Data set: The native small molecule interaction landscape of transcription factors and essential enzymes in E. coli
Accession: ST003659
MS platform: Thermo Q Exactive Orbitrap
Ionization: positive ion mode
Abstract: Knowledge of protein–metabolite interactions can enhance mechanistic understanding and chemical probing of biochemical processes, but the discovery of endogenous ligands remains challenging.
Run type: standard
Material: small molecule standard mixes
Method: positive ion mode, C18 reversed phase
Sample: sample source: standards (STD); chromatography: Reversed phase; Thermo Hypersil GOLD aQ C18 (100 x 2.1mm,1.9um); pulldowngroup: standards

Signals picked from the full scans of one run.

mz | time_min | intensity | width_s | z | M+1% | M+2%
355.120 | 4.71 | 6.2e4 | 5 | - | - | -
307.135 | 4.71 | 5.8e4 | 4 | - | - | -
191.143 | 4.71 | 5.4e4 | 13 | - | - | -
392.288 | 4.71 | 5.2e4 | 118 | - | - | -
207.174 | 4.71 | 5.0e4 | 68 | - | - | -
364.834 | 4.71 | 4.8e4 | 34 | - | - | -
330.191 | 4.71 | 4.6e4 | 16 | - | - | -
342.887 | 4.71 | 4.3e4 | 44 | - | - | -
350.287 | 4.71 | 3.4e4 | 25 | - | - | -
299.294 | 4.71 | 3.2e4 | 12 | - | - | -
377.268 | 4.71 | 3.1e4 | 33 | - | - | -
285.242 | 4.71 | 3.0e4 | 12 | - | - | -
288.253 | 4.73 | 1.4e5 | 6 | - | - | -
240.232 | 4.73 | 1.2e5 | 7 | - | - | -
313.164 | 4.73 | 5.3e4 | 12 | - | - | -
242.248 | 4.73 | 4.1e4 | 10 | - | - | -
341.233 | 4.73 | 3.7e4 | 15 | - | - | -
203.143 | 4.74 | 9.6e4 | 9 | - | - | -
634.380 | 4.74 | 5.9e4 | 5 | - | - | -
353.251 | 4.74 | 5.6e4 | 69 | - | - | -
260.918 | 4.74 | 4.3e4 | 41 | - | - | -
329.176 | 4.74 | 4.0e4 | 11 | - | - | -
215.143 | 4.76 | 1.0e5 | 9 | - | - | -
277.216 | 4.76 | 6.7e4 | 143 | - | - | -
381.262 | 4.76 | 5.1e4 | 11 | - | - | -
369.171 | 4.76 | 5.0e4 | 4 | - | - | -
306.162 | 4.76 | 4.7e4 | 9 | - | - | -
317.210 | 4.76 | 4.1e4 | 37 | - | - | -
159.013 | 4.76 | 3.0e4 | 34 | - | - | -
660.308 | 4.76 | 2.8e4 | 43 | - | - | -
161.060 | 4.78 | 2.8e5 | 4 | - | - | -
269.247 | 4.78 | 2.6e5 | 8 | 1 | 22 | -
253.122 | 4.78 | 2.4e5 | 4 | - | - | -
251.051 | 4.78 | 2.1e5 | 4 | - | - | -
323.059 | 4.78 | 1.6e5 | 4 | - | - | -
366.055 | 4.78 | 1.2e5 | 4 | - | - | -
291.230 | 4.78 | 9.1e4 | 8 | - | - | -
165.070 | 4.78 | 7.6e4 | 5 | - | - | -
293.046 | 4.78 | 7.1e4 | 4 | - | - | -
203.085 | 4.78 | 6.1e4 | 4 | - | - | -
